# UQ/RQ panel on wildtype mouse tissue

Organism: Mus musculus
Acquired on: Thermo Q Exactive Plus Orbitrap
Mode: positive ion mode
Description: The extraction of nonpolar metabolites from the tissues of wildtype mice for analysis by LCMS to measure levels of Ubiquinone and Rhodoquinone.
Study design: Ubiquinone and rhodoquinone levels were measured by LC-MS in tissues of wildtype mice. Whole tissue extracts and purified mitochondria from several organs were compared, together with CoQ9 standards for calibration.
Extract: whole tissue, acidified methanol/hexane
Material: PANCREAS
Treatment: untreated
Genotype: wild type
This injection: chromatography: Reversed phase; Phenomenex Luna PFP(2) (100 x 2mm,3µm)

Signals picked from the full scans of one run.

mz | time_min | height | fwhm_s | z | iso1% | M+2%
844.473 | 11.28 | 1.8e4 | 7 | 1 | 70 | -
877.561 | 11.28 | 1.7e4 | 2 | - | - | -
773.518 | 11.29 | 3.7e4 | 4 | - | - | -
758.221 | 11.29 | 1.7e4 | 16 | - | - | -
795.556 | 11.29 | 2.2e4 | 2 | - | - | -
839.563 | 11.29 | 1.7e4 | 7 | - | - | -
742.324 | 11.29 | 1.5e4 | 5 | - | - | -
900.544 | 11.29 | 1.5e4 | 2 | - | - | -
779.568 | 11.30 | 2.3e4 | 1 | - | - | -
724.261 | 11.30 | 2.3e4 | 2 | 1 | 53 | -
874.485 | 11.30 | 1.7e4 | 1 | - | - | -
877.577 | 11.30 | 2.4e4 | 2 | - | - | -
866.449 | 11.31 | 3.3e4 | 3 | - | - | -
883.511 | 11.31 | 2.4e4 | 5 | - | - | -
730.573 | 11.31 | 2.0e4 | 2 | - | - | -
940.486 | 11.31 | 1.6e4 | 3 | - | - | -
822.453 | 11.31 | 1.5e4 | 3 | - | - | -
797.595 | 11.31 | 2.6e4 | 10 | - | - | -
795.563 | 11.31 | 2.3e4 | 2 | - | - | -
860.523 | 11.32 | 3.2e4 | 2 | - | - | -
877.562 | 11.32 | 1.9e4 | 1 | - | - | -
842.662 | 11.32 | 1.8e4 | 8 | - | - | -
851.483 | 11.32 | 2.3e4 | 3 | - | - | -
872.475 | 11.32 | 1.7e4 | 4 | - | - | -
832.452 | 11.32 | 1.6e4 | 2 | - | - | -
854.569 | 11.32 | 1.7e4 | 13 | 1 | 43 | -
843.675 | 11.33 | 1.5e4 | 7 | - | - | -
800.470 | 11.33 | 1.5e4 | 4 | - | - | -
877.582 | 11.33 | 2.3e4 | 1 | - | - | -
742.261 | 11.33 | 2.0e4 | 17 | - | - | -
908.530 | 11.34 | 1.8e4 | 9 | - | - | -
874.481 | 11.34 | 1.5e4 | 3 | - | - | -
926.514 | 11.35 | 1.8e4 | 1 | - | - | -
907.540 | 11.35 | 2.2e4 | 3 | - | - | -
724.260 | 11.36 | 2.2e4 | 1 | - | - | -
835.628 | 11.36 | 3.5e4 | 3 | - | - | -
705.589 | 11.36 | 2.0e4 | 2 | - | - | -
828.528 | 11.36 | 1.9e4 | 1 | - | - | -
877.568 | 11.37 | 2.5e4 | 2 | - | - | -
851.472 | 11.37 | 2.0e4 | 1 | - | - | -
762.486 | 11.37 | 3.1e4 | 6 | - | - | -
798.591 | 11.37 | 1.6e4 | 3 | - | - | -
890.594 | 11.38 | 2.2e4 | 8 | - | - | -
927.507 | 11.38 | 1.5e4 | 2 | - | - | -
890.582 | 11.38 | 2.0e4 | 1 | - | - | -
926.522 | 11.38 | 2.3e4 | 15 | - | - | -
773.536 | 11.39 | 3.4e4 | 1 | - | - | -
858.500 | 11.39 | 3.2e4 | 4 | - | - | -
795.564 | 11.39 | 2.2e4 | 5 | - | - | -
843.481 | 11.39 | 1.9e4 | 2 | - | - | -
883.518 | 11.39 | 2.1e4 | 2 | - | - | -
867.475 | 11.39 | 1.6e4 | 5 | - | - | -
797.578 | 11.40 | 1.7e4 | 1 | - | - | -
833.604 | 11.40 | 2.7e4 | 17 | - | - | -
742.262 | 11.40 | 1.7e4 | 2 | - | - | -
877.570 | 11.41 | 2.2e4 | 2 | - | - | -
883.505 | 11.41 | 2.6e4 | 5 | - | - | -
851.482 | 11.41 | 1.8e4 | 5 | - | - | -
833.605 | 11.42 | 2.6e4 | 1 | - | - | -
835.606 | 11.43 | 3.1e4 | 1 | - | - | -
908.532 | 11.43 | 1.5e4 | 3 | - | - | -
858.505 | 11.43 | 3.1e4 | 1 | - | - | -
877.564 | 11.43 | 2.4e4 | 2 | - | - | -
828.536 | 11.44 | 1.6e4 | 2 | - | - | -
845.469 | 11.44 | 1.5e4 | 5 | - | - | -
866.450 | 11.45 | 2.9e4 | 4 | - | - | -
843.477 | 11.45 | 1.7e4 | 1 | - | - | -
828.520 | 11.45 | 1.7e4 | 1 | - | - | -
842.662 | 11.46 | 1.7e4 | 2 | - | - | -
795.554 | 11.46 | 1.7e4 | 3 | - | - | -
907.533 | 11.46 | 2.2e4 | 2 | - | - | -
854.569 | 11.46 | 1.6e4 | 1 | - | - | -
900.544 | 11.46 | 1.5e4 | 1 | 1 | 74 | -
844.680 | 11.46 | 1.7e4 | 2 | - | - | -
848.468 | 11.47 | 1.8e4 | 7 | - | - | -
828.531 | 11.47 | 1.8e4 | 1 | - | - | -
773.539 | 11.47 | 3.8e4 | 3 | - | - | -
900.552 | 11.48 | 1.9e4 | 1 | - | - | -
